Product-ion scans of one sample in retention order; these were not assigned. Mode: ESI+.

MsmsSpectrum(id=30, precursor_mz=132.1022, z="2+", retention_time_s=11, m_z=np.array([153.8562, 132.1021, 123.0373, 114.0919, 107.8835, 107.8758, 105.1107, 96.2257, 87.0931, 87.0449, 86.9661, 86.0972, 83.1462, 83.0615, 79.4753, 77.8152, 73.1783, 73.0706, 69.0708, 64.4172]), relInt=np.array([2, 10, 2, 3, 3, 3, 2, 3, 2, 4, 3, 100, 2, 2, 2, 2, 2, 2, 4, 2]))

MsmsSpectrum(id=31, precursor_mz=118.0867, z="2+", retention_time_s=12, m_z=np.array([118.0867, 107.8677, 101.0603, 100.0763, 86.8947, 86.6660, 85.2570, 83.0498, 82.8594, 79.4047, 79.3518, 77.9381, 72.0816, 60.2141, 59.0501, 58.9309, 58.0664, 56.0505, 55.0552, 52.9545]), relInt=np.array([16, 3, 44, 19, 2, 3, 2, 8, 4, 3, 2, 2, 100, 2, 3, 3, 3, 19, 44, 2]))

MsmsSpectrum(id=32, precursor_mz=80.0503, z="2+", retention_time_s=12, m_z=np.array([80.0503, 53.0395]), relInt=np.array([100, 1]))

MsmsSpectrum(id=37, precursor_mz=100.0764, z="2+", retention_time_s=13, m_z=np.array([107.8723, 100.0763, 95.2885, 90.8326, 90.7902, 86.8558, 86.8219, 83.0863, 83.0502, 83.0083, 82.9405, 82.0658, 79.3885, 79.3770, 79.3718, 79.2667, 79.2573, 76.0882, 76.0022, 72.0816, 56.0504, 55.0551]), relInt=np.array([1, 100, 1, 1, 1, 1, 1, 5, 1, 1, 1, 4, 1, 1, 1, 1, 1, 1, 1, 2, 14, 5]))

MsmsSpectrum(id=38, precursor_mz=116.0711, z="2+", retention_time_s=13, m_z=np.array([116.0711, 70.0660]), relInt=np.array([34, 100]))

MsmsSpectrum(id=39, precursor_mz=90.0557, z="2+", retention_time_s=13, m_z=np.array([107.8754, 94.9456, 90.0557, 86.4808, 82.6697, 79.1131, 79.0875, 73.0849, 73.0657, 72.0816, 70.0660, 64.4136]), relInt=np.array([2, 2, 6, 2, 2, 2, 2, 6, 3, 100, 8, 2]))

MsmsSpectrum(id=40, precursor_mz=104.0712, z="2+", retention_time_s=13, m_z=np.array([107.8726, 104.0711, 99.7469, 99.7393, 98.9515, 95.2146, 95.1319, 87.0447, 86.7483, 86.5993, 86.3593, 86.0607, 82.8099, 79.3646, 79.3575, 79.3082, 79.3011, 79.2335, 75.8926, 75.8767, 69.0344, 58.0660]), relInt=np.array([6, 25, 5, 4, 4, 4, 4, 100, 5, 5, 9, 36, 4, 4, 5, 6, 4, 5, 5, 6, 31, 60]))

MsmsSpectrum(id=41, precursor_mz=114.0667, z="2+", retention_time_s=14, m_z=np.array([121.7767, 114.0667, 99.4401, 97.0654, 96.0814, 95.8714, 87.5828, 87.4927, 87.4310, 86.0716, 80.1605, 80.1234, 80.0650, 79.9741, 79.0550, 77.9376, 76.7466, 73.4776, 72.0816, 69.0704, 68.0501, 54.1234]), relInt=np.array([2, 100, 2, 2, 11, 2, 2, 2, 2, 9, 2, 3, 2, 2, 13, 2, 2, 2, 2, 10, 2, 2]))

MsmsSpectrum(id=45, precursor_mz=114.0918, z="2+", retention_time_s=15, m_z=np.array([114.0918, 107.8711, 100.2577, 97.0655, 96.2192, 96.0815, 95.4313, 91.0614, 91.0478, 86.9533, 86.9242, 86.0719, 86.0602, 83.1421, 83.1351, 79.5839, 79.5635, 79.0550, 76.2866, 76.2116, 69.0707, 58.9322]), relInt=np.array([100, 1, 1, 1, 1, 3, 1, 1, 1, 1, 1, 5, 1, 1, 1, 1, 1, 8, 1, 1, 5, 1]))

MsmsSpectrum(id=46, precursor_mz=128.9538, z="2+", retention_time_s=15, m_z=np.array([131.7693, 128.9538, 121.7841, 107.8797, 99.8360, 99.5365, 95.2258, 95.1376, 86.7880, 86.5329, 86.4714, 82.9715, 82.9451, 79.3284, 79.1452, 76.0006, 75.9822, 75.9402, 67.1599, 62.9825, 61.9748, 54.1273]), relInt=np.array([3, 100, 2, 2, 2, 2, 3, 3, 2, 2, 2, 2, 2, 3, 2, 3, 2, 2, 2, 19, 2, 3]))

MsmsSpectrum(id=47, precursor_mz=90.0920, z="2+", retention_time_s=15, m_z=np.array([90.0920, 86.5854, 86.5472, 86.5307, 82.8031, 82.7809, 82.7148, 82.7002, 82.6639, 79.2219, 79.2171, 79.1540, 79.1468, 79.1305, 79.1135, 77.9390, 75.8123, 73.0849, 73.0656, 72.0816, 70.0660, 55.0553]), relInt=np.array([66, 3, 3, 3, 3, 3, 3, 2, 3, 3, 4, 3, 3, 2, 3, 3, 3, 3, 4, 100, 5, 3]))

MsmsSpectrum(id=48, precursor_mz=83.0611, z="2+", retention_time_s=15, m_z=np.array([99.5007, 96.2225, 95.9361, 86.3595, 83.0611, 79.9386, 79.8971, 79.8508, 79.7265, 77.9393, 76.5719, 76.5416, 76.4901, 76.4505, 73.3854, 73.3366, 73.2863, 70.5541, 70.3741, 70.3701, 57.7068, 54.1252]), relInt=np.array([4, 4, 5, 6, 100, 5, 5, 5, 4, 4, 5, 4, 5, 3, 4, 3, 4, 3, 3, 5, 3, 4]))

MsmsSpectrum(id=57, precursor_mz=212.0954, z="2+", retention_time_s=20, m_z=np.array([212.0954, 195.1124, 195.0771, 138.3659, 123.0116, 100.8499, 95.9202, 90.0918, 88.0763, 87.3899, 83.7074, 80.0873, 80.0778, 79.9671, 79.8492, 76.7333, 75.7259, 73.5640, 72.0817, 70.6159, 70.0661, 58.0661]), relInt=np.array([100, 5, 1, 1, 3, 1, 1, 3, 1, 1, 1, 1, 1, 1, 1, 1, 1, 1, 5, 1, 1, 5]))

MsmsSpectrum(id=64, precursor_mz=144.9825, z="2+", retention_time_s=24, m_z=np.array([153.6220, 144.9820, 128.1075, 121.9665, 111.1577, 103.9564, 99.9771, 96.2124, 95.8570, 91.4355, 87.3668, 87.3386, 87.3295, 86.0973, 83.4626, 79.9075, 79.8991, 79.8430, 77.9304, 76.5330, 73.3858, 62.9300]), relInt=np.array([3, 15, 9, 100, 2, 4, 2, 4, 3, 3, 3, 4, 4, 9, 3, 4, 3, 2, 4, 3, 4, 46]))

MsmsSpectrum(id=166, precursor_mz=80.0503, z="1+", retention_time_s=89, m_z=np.array([80.0503, 53.0396]), relInt=np.array([100, 1]))

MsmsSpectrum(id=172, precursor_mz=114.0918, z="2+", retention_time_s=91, m_z=np.array([122.0644, 121.7882, 114.0917, 107.8774, 97.0654, 96.2269, 96.0813, 86.2433, 82.5968, 81.9554, 79.1699, 79.0550, 78.9480, 78.9003, 78.8755, 75.7998, 70.6945, 69.5369, 69.0707, 54.1260]), relInt=np.array([1, 1, 100, 1, 1, 1, 5, 1, 1, 1, 1, 7, 1, 1, 1, 1, 1, 1, 6, 1]))

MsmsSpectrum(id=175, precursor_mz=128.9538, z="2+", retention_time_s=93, m_z=np.array([131.3519, 128.9537, 115.6973, 107.8716, 96.2154, 94.6415, 90.3003, 86.4217, 86.3568, 86.2042, 82.4793, 82.4528, 82.4479, 82.4316, 78.9095, 78.9049, 78.8895, 78.8786, 78.8736, 78.7678, 70.6907, 62.9826]), relInt=np.array([2, 100, 2, 2, 2, 2, 2, 2, 3, 2, 2, 2, 2, 2, 2, 3, 2, 2, 2, 2, 2, 21]))

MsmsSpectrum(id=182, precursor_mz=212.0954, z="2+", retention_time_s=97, m_z=np.array([212.0954, 123.0115, 90.0920, 88.0764, 82.2662, 82.2352, 78.7221, 72.0815, 59.0499, 58.0660]), relInt=np.array([100, 3, 4, 1, 1, 1, 1, 4, 1, 6]))

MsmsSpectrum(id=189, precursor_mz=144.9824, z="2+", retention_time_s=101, m_z=np.array([162.2218, 153.1564, 153.1304, 144.9824, 131.3074, 129.2193, 121.9665, 107.8766, 103.9560, 86.2166, 82.3445, 78.8040, 77.9404, 77.8212, 75.5384, 64.4121, 62.9299, 58.9333]), relInt=np.array([2, 3, 3, 11, 3, 2, 100, 3, 4, 2, 2, 2, 3, 2, 2, 2, 46, 2]))

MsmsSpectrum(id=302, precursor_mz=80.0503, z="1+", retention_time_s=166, m_z=np.array([80.0502, 53.0395]), relInt=np.array([100, 1]))

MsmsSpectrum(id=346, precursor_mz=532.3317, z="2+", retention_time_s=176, m_z=np.array([532.3297, 523.8160, 515.3035, 479.2815, 461.2721, 452.3784, 434.3649, 417.3388, 399.3269, 381.3168, 363.3041, 169.1018, 133.0860, 119.0860, 109.1018, 107.0861, 105.0705, 95.0863, 89.0602, 81.0708, 69.0708, 67.0551]), relInt=np.array([100, 36, 16, 5, 11, 25, 34, 35, 47, 36, 15, 5, 17, 5, 5, 5, 5, 10, 28, 10, 5, 9]))

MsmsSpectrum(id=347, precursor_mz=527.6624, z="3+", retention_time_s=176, m_z=np.array([527.6617, 522.3196, 521.9858, 516.6459, 516.3105, 510.9709, 510.6346, 239.1488, 221.1390, 195.1227, 177.1124, 155.0706, 137.0597, 133.0861, 113.0600, 111.0446, 99.0446, 95.0497, 89.0604, 87.0448, 81.0342, 73.0293]), relInt=np.array([24, 16, 94, 15, 100, 4, 31, 3, 2, 3, 13, 3, 3, 43, 3, 4, 2, 4, 73, 15, 3, 6]))

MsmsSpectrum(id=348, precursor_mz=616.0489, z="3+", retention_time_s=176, m_z=np.array([616.0476, 610.7048, 610.3725, 605.0285, 604.6978, 599.0273, 283.1748, 239.1490, 177.1124, 175.0964, 134.0894, 133.0861, 131.0702, 113.0600, 111.0444, 99.0445, 95.0497, 90.0637, 89.0604, 87.0447, 73.0292]), relInt=np.array([100, 13, 96, 2, 28, 2, 2, 2, 12, 2, 3, 38, 4, 3, 3, 3, 3, 3, 65, 14, 5]))

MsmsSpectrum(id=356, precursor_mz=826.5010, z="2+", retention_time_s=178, m_z=np.array([826.5015, 817.9894, 283.1765, 221.1388, 177.1124, 175.0971, 155.0705, 137.0598, 133.0862, 131.0707, 117.0909, 113.0602, 111.0445, 99.0447, 95.0498, 89.0604, 87.0448, 81.0343, 73.0657, 73.0293, 69.0343, 59.0501]), relInt=np.array([100, 23, 2, 1, 11, 2, 2, 3, 41, 3, 1, 3, 3, 2, 4, 67, 17, 2, 2, 6, 2, 1]))

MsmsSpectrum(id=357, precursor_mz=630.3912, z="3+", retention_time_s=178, m_z=np.array([630.3893, 625.0463, 624.7141, 619.3696, 619.0389, 283.1763, 221.1384, 177.1124, 175.0966, 155.0699, 137.0603, 133.0862, 131.0705, 113.0602, 111.0446, 99.0443, 95.0498, 89.0604, 87.0448, 73.0658, 73.0293, 69.0343]), relInt=np.array([100, 15, 87, 4, 23, 2, 3, 13, 2, 2, 2, 42, 4, 2, 3, 2, 3, 66, 16, 2, 6, 2]))

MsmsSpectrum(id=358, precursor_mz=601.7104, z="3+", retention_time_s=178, m_z=np.array([601.7073, 596.3641, 596.0319, 590.3561, 584.6763, 300.3159, 177.1125, 175.0968, 134.0894, 133.0862, 131.0704, 113.0600, 111.0445, 95.0496, 90.0637, 89.0604, 87.0448, 73.0293]), relInt=np.array([92, 9, 100, 32, 3, 3, 11, 2, 5, 35, 3, 3, 2, 3, 5, 61, 14, 5]))

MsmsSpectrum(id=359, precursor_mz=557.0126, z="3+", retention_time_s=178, m_z=np.array([557.0121, 551.6700, 551.3367, 545.9933, 545.6615, 539.9824, 283.1750, 239.1486, 221.1383, 195.1227, 177.1124, 175.0968, 155.0700, 133.0861, 131.0704, 113.0600, 111.0443, 99.0444, 95.0496, 89.0604, 87.0448, 73.0292]), relInt=np.array([36, 14, 100, 7, 66, 8, 3, 2, 2, 3, 13, 2, 2, 37, 3, 3, 3, 3, 3, 59, 13, 6]))

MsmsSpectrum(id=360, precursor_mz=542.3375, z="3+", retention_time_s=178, m_z=np.array([542.3370, 536.9945, 536.6617, 531.3196, 530.9859, 525.6442, 525.3118, 327.2000, 283.1744, 221.1385, 177.1125, 155.0704, 137.0596, 133.0861, 131.0705, 113.0602, 111.0443, 99.0445, 95.0497, 89.0604, 87.0448, 73.0293]), relInt=np.array([29, 13, 100, 14, 79, 2, 14, 2, 2, 2, 12, 3, 3, 39, 2, 3, 3, 3, 3, 66, 14, 6]))

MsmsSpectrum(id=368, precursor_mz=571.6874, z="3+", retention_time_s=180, m_z=np.array([571.6872, 566.3461, 566.0120, 560.6687, 560.3362, 554.6617, 283.1738, 239.1485, 221.1382, 177.1122, 137.0596, 133.0861, 131.0704, 113.0599, 111.0444, 95.0496, 89.0604, 87.0447, 73.0290]), relInt=np.array([51, 15, 100, 7, 43, 5, 2, 2, 3, 12, 2, 38, 3, 3, 3, 2, 63, 14, 5]))

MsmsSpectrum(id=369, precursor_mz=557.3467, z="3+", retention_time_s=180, m_z=np.array([557.3467, 552.0014, 551.6709, 546.3252, 545.9955, 540.3206, 177.1122, 134.0897, 133.0861, 131.0705, 111.0444, 99.0445, 95.0497, 90.0637, 89.0604, 87.0447, 73.0293]), relInt=np.array([40, 6, 100, 3, 62, 10, 9, 3, 31, 2, 3, 2, 3, 3, 50, 11, 5]))

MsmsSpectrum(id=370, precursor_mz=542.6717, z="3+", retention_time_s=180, m_z=np.array([542.6710, 537.3283, 536.9958, 531.6566, 531.3203, 525.6444, 239.1484, 195.1220, 177.1123, 134.0892, 133.0861, 113.0601, 99.0445, 95.0495, 90.0639, 89.0604, 87.0446, 73.0293]), relInt=np.array([29, 7, 100, 6, 82, 15, 2, 2, 10, 3, 33, 2, 2, 3, 3, 57, 13, 5]))

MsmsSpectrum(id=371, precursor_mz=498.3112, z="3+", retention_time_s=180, m_z=np.array([498.3098, 492.9672, 492.6346, 487.2937, 486.9593, 481.6187, 481.2839, 472.2841, 371.2274, 300.3132, 283.1752, 239.1488, 195.1221, 177.1122, 137.0599, 133.0860, 111.0442, 99.0448, 95.0500, 89.0603, 87.0447, 73.0291]), relInt=np.array([8, 7, 51, 13, 100, 5, 41, 2, 2, 3, 3, 3, 4, 11, 3, 37, 4, 3, 3, 58, 13, 5]))

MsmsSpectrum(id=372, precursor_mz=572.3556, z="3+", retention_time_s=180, m_z=np.array([572.3563, 567.0123, 566.6808, 561.0058, 555.3309, 178.1154, 177.1124, 134.0892, 133.0862, 131.0704, 111.0443, 95.0496, 90.0638, 89.0604, 87.0448, 73.0292]), relInt=np.array([50, 3, 100, 40, 5, 2, 8, 4, 28, 2, 3, 2, 4, 49, 10, 4]))

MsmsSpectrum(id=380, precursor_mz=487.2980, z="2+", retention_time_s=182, m_z=np.array([487.2987, 478.7856, 470.2729, 177.1125, 175.0964, 155.0701, 133.0862, 131.0704, 122.0655, 111.0443, 99.0447, 89.0604, 87.0447, 83.0501, 73.0291, 69.0343]), relInt=np.array([58, 100, 19, 7, 2, 4, 25, 2, 2, 4, 6, 42, 13, 4, 3, 13]))

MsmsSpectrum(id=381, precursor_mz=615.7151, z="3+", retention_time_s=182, m_z=np.array([615.7135, 610.3694, 610.0379, 604.6957, 604.3628, 598.6905, 177.1123, 133.0861, 131.0706, 113.0600, 111.0446, 95.0500, 89.0604, 87.0447, 73.0292]), relInt=np.array([98, 11, 100, 3, 27, 3, 11, 38, 3, 3, 3, 3, 64, 14, 5]))

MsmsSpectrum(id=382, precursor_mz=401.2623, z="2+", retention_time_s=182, m_z=np.array([547.3328, 401.2624, 392.7487, 384.7359, 384.2355, 265.1654, 251.6653, 243.1516, 229.6517, 221.1380, 199.1256, 177.1122, 155.0990, 146.0941, 133.0861, 124.0809, 102.0681, 89.0604, 87.0448, 80.0551, 73.0292, 58.0422]), relInt=np.array([3, 5, 79, 3, 100, 5, 4, 10, 4, 10, 7, 24, 9, 4, 60, 8, 10, 74, 7, 11, 14, 5]))

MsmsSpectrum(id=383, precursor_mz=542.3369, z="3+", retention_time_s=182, m_z=np.array([542.3364, 536.9956, 536.6616, 531.3204, 530.9861, 525.6459, 525.3106, 283.1745, 195.1230, 177.1123, 155.0704, 137.0600, 133.0862, 131.0707, 113.0603, 111.0447, 99.0446, 95.0499, 89.0604, 87.0448, 81.0343, 73.0293]), relInt=np.array([33, 26, 100, 21, 88, 5, 22, 3, 3, 15, 3, 3, 53, 4, 3, 3, 3, 4, 76, 16, 3, 7]))

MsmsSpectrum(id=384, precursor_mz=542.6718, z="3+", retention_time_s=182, m_z=np.array([542.6716, 537.3306, 536.9962, 531.6543, 531.3201, 525.6443, 283.1747, 177.1122, 134.0894, 133.0862, 111.0446, 95.0499, 90.0639, 89.0604, 87.0447, 73.0293]), relInt=np.array([29, 7, 100, 6, 80, 15, 3, 9, 3, 31, 2, 3, 3, 55, 12, 5]))

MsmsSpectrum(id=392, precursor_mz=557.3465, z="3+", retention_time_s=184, m_z=np.array([557.3469, 552.0041, 551.6711, 546.3260, 545.9957, 540.3185, 177.1123, 155.0702, 134.0895, 133.0862, 113.0601, 111.0443, 95.0496, 90.0634, 89.0604, 87.0447, 73.0292]), relInt=np.array([39, 7, 100, 4, 57, 7, 11, 2, 3, 33, 2, 2, 3, 3, 52, 13, 5]))

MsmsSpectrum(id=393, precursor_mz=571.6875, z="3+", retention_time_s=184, m_z=np.array([571.6877, 566.3466, 566.0118, 560.6657, 560.3366, 554.6604, 239.1485, 221.1383, 177.1123, 137.0594, 133.0861, 131.0704, 113.0599, 111.0446, 99.0445, 95.0497, 89.0604, 87.0448, 73.0292]), relInt=np.array([51, 12, 100, 5, 46, 8, 2, 2, 11, 2, 37, 2, 2, 3, 3, 3, 60, 13, 5]))

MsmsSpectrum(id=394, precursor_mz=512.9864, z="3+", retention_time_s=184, m_z=np.array([512.9854, 507.6419, 507.3104, 501.9677, 501.6350, 495.9592, 283.1749, 239.1494, 195.1233, 177.1122, 175.0968, 155.0709, 133.0861, 131.0705, 113.0601, 111.0445, 95.0500, 89.0604, 87.0448, 81.0344, 73.0292]), relInt=np.array([12, 7, 71, 8, 100, 36, 3, 3, 3, 9, 2, 2, 33, 3, 3, 4, 3, 52, 12, 2, 6]))

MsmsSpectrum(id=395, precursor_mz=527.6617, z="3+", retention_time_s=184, m_z=np.array([527.6617, 522.3207, 521.9860, 516.6448, 516.3110, 510.9689, 510.6357, 283.1738, 239.1491, 221.1384, 177.1125, 155.0702, 137.0599, 133.0862, 131.0702, 113.0600, 111.0444, 95.0496, 89.0604, 87.0448, 73.0293]), relInt=np.array([23, 15, 98, 18, 100, 5, 21, 3, 3, 2, 11, 3, 2, 40, 2, 2, 3, 5, 63, 13, 5]))

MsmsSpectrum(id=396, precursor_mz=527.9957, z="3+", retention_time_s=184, m_z=np.array([527.9951, 522.6552, 522.3204, 516.9800, 516.6450, 510.9690, 239.1485, 177.1123, 175.0963, 134.0898, 133.0861, 113.0600, 111.0447, 99.0447, 95.0498, 90.0638, 89.0604, 87.0447, 73.0293]), relInt=np.array([20, 10, 95, 9, 100, 23, 2, 10, 2, 3, 33, 2, 2, 2, 3, 4, 57, 12, 5]))

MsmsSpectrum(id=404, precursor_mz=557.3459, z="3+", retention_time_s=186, m_z=np.array([557.3465, 551.9979, 551.6708, 546.3251, 545.9960, 540.3181, 177.1125, 137.0597, 134.0894, 133.0861, 131.0707, 111.0444, 90.0635, 89.0604, 87.0448, 73.0293]), relInt=np.array([37, 5, 100, 4, 61, 7, 9, 2, 3, 30, 2, 3, 3, 50, 11, 4]))

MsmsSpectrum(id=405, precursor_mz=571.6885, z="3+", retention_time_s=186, m_z=np.array([571.6874, 566.3457, 566.0121, 560.6689, 560.3369, 554.6606, 177.1123, 155.0699, 133.0861, 131.0700, 113.0601, 111.0444, 99.0443, 95.0496, 89.0604, 87.0448, 73.0293]), relInt=np.array([48, 7, 100, 5, 45, 4, 11, 2, 33, 3, 3, 3, 2, 2, 52, 10, 5]))

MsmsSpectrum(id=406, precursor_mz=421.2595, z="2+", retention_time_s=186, m_z=np.array([421.2603, 412.7463, 404.2331, 307.1749, 293.6750, 285.1627, 263.1494, 241.1359, 219.1226, 177.1123, 155.0704, 144.0783, 133.0861, 131.0705, 122.0656, 111.0445, 99.0447, 89.0604, 87.0448, 83.0496, 73.0293, 69.0343]), relInt=np.array([9, 100, 94, 3, 2, 4, 5, 4, 3, 9, 4, 3, 31, 3, 4, 7, 9, 48, 14, 4, 4, 17]))

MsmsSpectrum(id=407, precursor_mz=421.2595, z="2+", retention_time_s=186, m_z=np.array([421.2606, 412.7465, 404.2331, 285.1622, 263.1501, 241.1361, 219.1235, 177.1121, 166.0911, 155.0706, 144.0785, 133.0862, 131.0706, 129.0551, 122.0653, 111.0445, 99.0445, 89.0604, 87.0447, 83.0498, 73.0292, 69.0343]), relInt=np.array([6, 97, 100, 3, 5, 5, 3, 9, 3, 4, 3, 31, 2, 3, 5, 5, 9, 50, 15, 4, 3, 16]))

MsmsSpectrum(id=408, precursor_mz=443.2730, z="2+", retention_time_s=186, m_z=np.array([443.2731, 434.7597, 426.2463, 337.7023, 293.6754, 219.1230, 177.1123, 175.0966, 166.0917, 155.0704, 144.0792, 133.0862, 131.0706, 122.0651, 111.0445, 99.0447, 89.0604, 87.0449, 83.0498, 73.0292, 69.0344]), relInt=np.array([17, 100, 57, 3, 3, 2, 8, 2, 2, 4, 3, 25, 2, 2, 5, 9, 40, 11, 4, 2, 14]))

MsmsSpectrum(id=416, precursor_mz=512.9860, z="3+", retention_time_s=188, m_z=np.array([512.9849, 507.6465, 507.3105, 501.9688, 501.6353, 496.2910, 495.9599, 239.1493, 195.1231, 177.1122, 133.0862, 111.0446, 95.0502, 89.0604, 87.0449, 73.0292]), relInt=np.array([13, 13, 77, 22, 100, 6, 31, 3, 3, 10, 39, 3, 3, 56, 13, 5]))

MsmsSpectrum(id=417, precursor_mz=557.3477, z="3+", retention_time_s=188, m_z=np.array([557.3467, 552.0036, 551.6714, 546.3278, 545.9962, 540.3207, 177.1125, 155.0706, 134.0898, 133.0862, 113.0603, 111.0447, 95.0499, 90.0638, 89.0604, 87.0448, 73.0292]), relInt=np.array([32, 9, 100, 5, 64, 10, 10, 2, 3, 29, 3, 2, 3, 3, 50, 10, 3]))

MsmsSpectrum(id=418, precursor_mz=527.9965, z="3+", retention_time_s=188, m_z=np.array([527.9963, 522.6550, 522.3205, 516.9769, 516.6450, 510.9690, 300.3153, 177.1127, 134.0897, 133.0862, 131.0705, 95.0499, 90.0642, 89.0604, 87.0448, 73.0293]), relInt=np.array([18, 4, 95, 7, 100, 24, 3, 9, 3, 35, 3, 3, 3, 55, 12, 6]))

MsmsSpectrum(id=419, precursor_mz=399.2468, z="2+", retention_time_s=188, m_z=np.array([543.3016, 390.7330, 382.2199, 338.1938, 285.1638, 263.1491, 241.1362, 219.1228, 197.1101, 177.1123, 175.0967, 166.0917, 155.0703, 144.0786, 133.0862, 111.0444, 99.0446, 89.0604, 87.0448, 83.0499, 73.0290, 69.0343]), relInt=np.array([3, 52, 100, 2, 5, 5, 5, 3, 3, 9, 3, 3, 5, 3, 29, 6, 10, 48, 15, 5, 3, 16]))

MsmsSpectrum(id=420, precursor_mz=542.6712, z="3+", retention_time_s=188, m_z=np.array([542.6713, 537.3311, 536.9961, 531.6523, 531.3201, 525.6440, 239.1490, 177.1123, 134.0894, 133.0861, 113.0604, 95.0498, 90.0638, 89.0604, 87.0447, 73.0292]), relInt=np.array([34, 8, 100, 5, 97, 20, 3, 10, 3, 35, 3, 4, 3, 60, 15, 5]))

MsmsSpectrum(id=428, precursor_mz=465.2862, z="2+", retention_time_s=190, m_z=np.array([465.2865, 456.7727, 448.2593, 315.6885, 219.1228, 177.1124, 155.0707, 133.0862, 111.0445, 99.0448, 89.0604, 87.0447, 83.0500, 73.0293, 69.0343]), relInt=np.array([33, 100, 30, 2, 2, 7, 3, 21, 4, 7, 33, 10, 3, 3, 11]))

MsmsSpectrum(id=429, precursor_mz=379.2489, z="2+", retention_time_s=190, m_z=np.array([547.3336, 503.3054, 459.2804, 370.7359, 362.2226, 265.1656, 243.1517, 221.1387, 199.1256, 177.1123, 155.0992, 146.0939, 133.0862, 124.0810, 102.0681, 89.0604, 87.0449, 80.0552, 73.0292, 58.0423]), relInt=np.array([3, 3, 2, 33, 100, 5, 6, 13, 8, 19, 8, 2, 39, 5, 9, 54, 4, 8, 9, 3]))

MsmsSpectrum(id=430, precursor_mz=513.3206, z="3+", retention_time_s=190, m_z=np.array([513.3237, 507.9789, 507.6452, 502.3026, 501.9697, 496.2941, 239.1498, 177.1122, 134.0900, 133.0862, 111.0448, 95.0501, 90.0640, 89.0604, 87.0448, 73.0293]), relInt=np.array([11, 7, 78, 11, 100, 32, 3, 10, 3, 32, 3, 3, 3, 53, 12, 5]))

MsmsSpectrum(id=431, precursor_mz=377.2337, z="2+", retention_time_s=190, m_z=np.array([368.7204, 360.2068, 338.1942, 316.1795, 285.1616, 263.1496, 241.1365, 219.1226, 177.1125, 175.0969, 166.0913, 155.0707, 144.0786, 133.0861, 122.0653, 111.0445, 99.0446, 89.0604, 87.0448, 83.0499, 73.0290, 69.0343]), relInt=np.array([25, 100, 2, 2, 4, 5, 5, 6, 5, 2, 2, 4, 3, 22, 4, 5, 8, 39, 14, 4, 2, 13]))

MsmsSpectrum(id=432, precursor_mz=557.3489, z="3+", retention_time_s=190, m_z=np.array([557.3472, 552.0032, 551.6713, 546.3302, 545.9958, 540.3196, 177.1120, 137.0598, 134.0892, 133.0862, 131.0703, 113.0601, 95.0496, 90.0636, 89.0604, 87.0448, 73.0292]), relInt=np.array([38, 8, 100, 5, 56, 9, 9, 2, 3, 30, 2, 3, 2, 3, 51, 11, 3]))

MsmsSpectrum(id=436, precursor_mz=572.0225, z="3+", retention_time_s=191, m_z=np.array([572.0222, 566.6791, 566.3465, 561.0042, 560.6714, 554.9998, 239.1488, 177.1122, 155.0701, 134.0894, 133.0862, 131.0699, 113.0599, 111.0443, 99.0444, 95.0494, 90.0636, 89.0604, 87.0447, 73.0293]), relInt=np.array([52, 7, 100, 2, 51, 5, 2, 10, 3, 3, 32, 2, 2, 2, 2, 2, 4, 55, 12, 5]))

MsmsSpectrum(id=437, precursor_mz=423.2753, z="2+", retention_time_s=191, m_z=np.array([423.2757, 414.7621, 406.2486, 273.6787, 265.1642, 251.6653, 243.1520, 229.6506, 221.1385, 199.1254, 177.1122, 155.0993, 146.0936, 133.0862, 131.0705, 124.0810, 102.0681, 89.0604, 87.0448, 80.0552, 73.0293, 58.0422]), relInt=np.array([14, 100, 69, 3, 4, 4, 4, 4, 10, 5, 21, 6, 4, 46, 3, 7, 9, 66, 6, 9, 11, 3]))

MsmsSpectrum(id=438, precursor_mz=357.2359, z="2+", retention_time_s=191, m_z=np.array([547.3366, 503.3043, 459.2770, 415.2542, 348.7224, 340.2095, 318.1963, 265.1646, 243.1515, 221.1388, 199.1254, 177.1124, 155.0991, 146.0935, 133.0862, 124.0808, 102.0681, 89.0604, 87.0449, 80.0552, 73.0292, 58.0422]), relInt=np.array([2, 4, 4, 2, 15, 100, 3, 3, 9, 13, 9, 20, 6, 3, 42, 6, 9, 53, 4, 9, 11, 4]))

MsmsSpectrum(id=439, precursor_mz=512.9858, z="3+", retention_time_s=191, m_z=np.array([512.9862, 507.6418, 507.3105, 501.9691, 501.6349, 496.2939, 495.9595, 283.1749, 239.1492, 221.1386, 195.1229, 177.1124, 155.0706, 137.0601, 133.0861, 131.0709, 113.0601, 111.0446, 95.0499, 89.0604, 87.0447, 73.0291]), relInt=np.array([11, 7, 67, 14, 100, 5, 30, 3, 3, 2, 3, 12, 2, 2, 37, 2, 2, 2, 4, 54, 12, 5]))

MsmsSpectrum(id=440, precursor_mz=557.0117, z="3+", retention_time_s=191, m_z=np.array([557.0120, 551.6699, 551.3366, 545.9920, 545.6611, 539.9839, 327.2010, 300.3701, 283.1731, 239.1486, 195.1223, 177.1121, 137.0597, 133.0862, 131.0703, 113.0600, 111.0446, 95.0496, 89.0604, 87.0447, 73.0292]), relInt=np.array([37, 11, 100, 6, 67, 8, 2, 2, 2, 2, 2, 10, 2, 36, 3, 2, 2, 2, 56, 14, 5]))

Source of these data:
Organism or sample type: Homo sapiens
Mass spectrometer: Thermo Q Exactive HF hybrid Orbitrap
Study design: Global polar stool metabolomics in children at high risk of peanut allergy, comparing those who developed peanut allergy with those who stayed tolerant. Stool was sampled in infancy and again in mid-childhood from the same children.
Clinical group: peanut allergic
Material: feces
Time: infancy
This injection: chromatography: HILIC; SeQuant ZIC-pHILIC (150 x 2.1 mm,5um); allergic infant: Allergic infant
Project: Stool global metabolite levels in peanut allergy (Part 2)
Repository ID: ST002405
